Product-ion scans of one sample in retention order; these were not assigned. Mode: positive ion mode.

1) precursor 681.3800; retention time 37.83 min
622.3578 | 100 / 475.1448 | 42 / 621.3979 | 29 / 664.7303 | 26 / 663.4437 | 24 / 672.7861 | 20 / 649.3984 | 18 / 625.4241 | 15 / 546.9759 | 14 / 595.6561 | 14

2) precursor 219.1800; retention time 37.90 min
140.9984 | 100 / 202.9701 | 66 / 201.1564 | 35 / 163.1513 | 26 / 121.0826 | 23 / 135.1115 | 18 / 137.0814 | 11 / 147.1575 | 9 / 178.1143 | 7 / 159.0220 | 6

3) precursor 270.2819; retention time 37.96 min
158.1327 | 100 / 252.3114 | 46 / 253.2898 | 19 / 215.2392 | 8 / 234.1881 | 6 / 88.1232 | 4 / 197.1575 | 4 / 181.1893 | 4 / 213.1738 | 3 / 162.0858 | 3

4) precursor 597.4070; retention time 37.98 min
219.1554 | 100 / 580.3859 | 13 / 579.6761 | 11 / 541.1962 | 7 / 524.3740 | 3

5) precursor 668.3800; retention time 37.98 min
623.3220 | 100 / 511.1950 | 17 / 567.2585 | 16 / 510.1931 | 11 / 622.3182 | 10 / 566.2559 | 5 / 336.1832 | 5 / 335.1807 | 4 / 337.1852 | 3 / 272.2125 | 2

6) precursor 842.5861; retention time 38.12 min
825.8768 | 100 / 808.4552 | 94 / 561.5826 | 92 / 783.4734 | 71 / 825.0021 | 69 / 565.7272 | 55 / 833.0492 | 54 / 807.6736 | 54 / 722.5742 | 53 / 366.2758 | 52

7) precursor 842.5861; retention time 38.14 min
825.7030 | 100 / 824.9103 | 87 / 757.3064 | 72 / 389.3876 | 69 / 697.4547 | 67 / 591.6426 | 53 / 606.4926 | 53 / 688.4265 | 52 / 831.0635 | 46 / 714.8387 | 45

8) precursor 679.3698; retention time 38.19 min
661.2549 | 100 / 616.7710 | 83 / 621.7074 | 77 / 533.3441 | 52 / 505.6028 | 46 / 643.4877 | 44 / 355.4331 | 43 / 371.2751 | 41 / 661.8836 | 39 / 565.6049 | 30

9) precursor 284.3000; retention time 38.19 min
267.2794 | 100 / 284.2979 | 70 / 266.2586 | 64 / 249.2614 | 49 / 248.2660 | 33 / 228.2492 | 6 / 214.2014 | 4 / 102.1252 | 4 / 151.1513 | 3 / 199.2003 | 3

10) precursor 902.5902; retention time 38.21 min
885.7086 | 100 / 311.3607 | 71 / 867.7648 | 41 / 621.4644 | 39 / 603.5978 | 38 / 844.3796 | 25 / 349.2860 | 16 / 842.7223 | 13 / 680.0737 | 12 / 884.7715 | 11

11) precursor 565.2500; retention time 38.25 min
509.2282 | 100 / 335.1439 | 16 / 271.1791 | 11 / 453.1393 | 7 / 279.0577 | 6 / 215.1633 | 4 / 241.2160 | 3 / 547.6491 | 2 / 510.0706 | 2

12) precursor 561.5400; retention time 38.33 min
280.2747 | 100 / 544.5402 | 90 / 543.4561 | 72 / 526.5708 | 49 / 516.5286 | 25 / 334.3150 | 24 / 329.2163 | 24 / 515.5631 | 17 / 529.4501 | 17 / 501.4160 | 16

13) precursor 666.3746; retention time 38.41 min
621.3153 | 100 / 509.1892 | 37 / 565.2524 | 15 / 335.1796 | 11 / 279.1167 | 8 / 453.1269 | 7 / 271.2079 | 7 / 433.1577 | 4 / 215.1446 | 3 / 223.0538 | 3

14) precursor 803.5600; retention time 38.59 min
219.0742 | 100 / 220.1092 | 94 / 786.4620 | 68 / 730.4803 | 20 / 221.2424 | 13 / 785.3889 | 10 / 718.5916 | 9 / 768.3920 | 7 / 712.2329 | 7 / 587.8320 | 6

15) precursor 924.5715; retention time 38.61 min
906.7219 | 100 / 922.1301 | 83 / 839.6311 | 66 / 884.0681 | 59 / 898.0382 | 54 / 862.8555 | 45 / 488.1888 | 41 / 577.2349 | 36 / 651.5742 | 31 / 288.0517 | 29

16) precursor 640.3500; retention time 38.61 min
584.2531 | 100 / 528.1906 | 27 / 583.2502 | 26 / 527.1891 | 17 / 434.1622 | 14 / 395.0970 | 10 / 332.1358 | 10 / 433.1584 | 10 / 388.1971 | 10 / 354.1953 | 9

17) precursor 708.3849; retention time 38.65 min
621.3577 | 100 / 663.5043 | 77 / 667.3274 | 25 / 291.2604 | 9 / 292.3063 | 8 / 690.4617 | 6 / 691.4197 | 4 / 701.0927 | 3 / 652.4343 | 3 / 634.5008 | 3

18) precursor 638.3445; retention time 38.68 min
582.2471 | 100 / 526.1854 | 31 / 353.1906 | 13 / 354.1944 | 13 / 581.2348 | 11 / 393.0901 | 10 / 525.1812 | 9 / 394.0938 | 9 / 582.3323 | 6 / 337.0263 | 4

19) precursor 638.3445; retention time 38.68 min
582.2692 | 100 / 581.2823 | 23 / 621.3616 | 20 / 583.1547 | 4 / 526.2372 | 4 / 353.1924 | 2

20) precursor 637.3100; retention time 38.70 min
581.2446 | 100 / 525.1827 | 21 / 353.1905 | 13 / 393.0898 | 7 / 581.3306 | 5

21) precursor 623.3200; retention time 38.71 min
623.3222 | 100 / 434.1606 | 88 / 433.1577 | 48 / 435.1631 | 44 / 147.1180 | 34 / 244.9994 | 28 / 148.1214 | 18 / 378.0976 | 16 / 377.0945 | 13 / 321.0313 | 9

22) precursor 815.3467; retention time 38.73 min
195.0376 | 100 / 116.9689 | 32 / 184.0747 | 12 / 311.2977 | 5 / 312.2971 | 3 / 485.2740 | 2 / 469.4610 | 2

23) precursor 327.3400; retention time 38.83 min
250.9989 | 100 / 309.3590 | 44 / 271.3417 | 41 / 253.2646 | 35 / 175.1024 | 15 / 310.2934 | 14 / 95.0812 | 13 / 97.0828 | 11 / 151.0293 | 9 / 251.9863 | 9

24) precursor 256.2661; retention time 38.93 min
239.1770 | 100 / 238.1294 | 74 / 186.1660 | 61 / 220.1863 | 61 / 116.0460 | 56 / 196.1355 | 46 / 130.8886 | 34 / 224.0758 | 33 / 168.0562 | 30 / 99.0159 | 28

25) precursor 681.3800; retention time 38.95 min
622.3743 | 100 / 637.5608 | 19 / 664.1776 | 17 / 621.4677 | 15 / 649.5810 | 12 / 636.0490 | 12 / 664.8597 | 10 / 537.8828 | 10 / 609.6593 | 9 / 311.2903 | 9

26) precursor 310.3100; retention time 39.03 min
293.2979 | 100 / 275.3227 | 49 / 226.2754 | 9 / 292.3149 | 9 / 212.1945 | 7 / 240.3022 | 7 / 254.2543 | 7 / 142.1870 | 6 / 170.1172 | 6 / 265.3062 | 4

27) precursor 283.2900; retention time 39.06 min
266.2490 | 100 / 248.2370 | 57 / 265.2586 | 12 / 247.2608 | 6 / 150.1485 | 3 / 213.1772 | 3 / 199.1583 | 3 / 185.1907 | 2 / 178.1555 | 2 / 149.1656 | 2

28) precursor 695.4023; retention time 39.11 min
637.3453 | 100 / 581.2831 | 93 / 353.1902 | 91 / 525.2213 | 20 / 165.0323 | 13 / 297.1262 | 10 / 241.0636 | 6 / 91.0319 | 4 / 467.8130 | 4 / 470.9439 | 4

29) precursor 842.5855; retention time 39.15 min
824.5348 | 100 / 532.2601 | 48 / 807.5918 | 48 / 825.5165 | 44 / 757.4978 | 39 / 779.4274 | 38 / 806.6447 | 37 / 504.4175 | 36 / 587.6156 | 36 / 572.2781 | 35

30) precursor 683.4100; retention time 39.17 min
638.3505 | 100 / 582.2892 | 31 / 354.1938 | 12 / 353.1902 | 12 / 581.2845 | 7 / 369.1852 | 6 / 637.3455 | 6 / 627.2899 | 5 / 526.2250 | 2 / 599.2588 | 2

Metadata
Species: Mus musculus
Instrument: LTQ Orbitrap Velos
Study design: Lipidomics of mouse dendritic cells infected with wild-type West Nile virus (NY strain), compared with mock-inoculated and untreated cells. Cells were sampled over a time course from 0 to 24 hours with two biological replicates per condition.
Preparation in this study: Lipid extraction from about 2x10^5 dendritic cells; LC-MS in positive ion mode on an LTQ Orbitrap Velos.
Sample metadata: time: 0 h; material: dendritic cells; treatment: untreated; method: lipidomics, positive mode, LTQ Orbitrap Velos
Project: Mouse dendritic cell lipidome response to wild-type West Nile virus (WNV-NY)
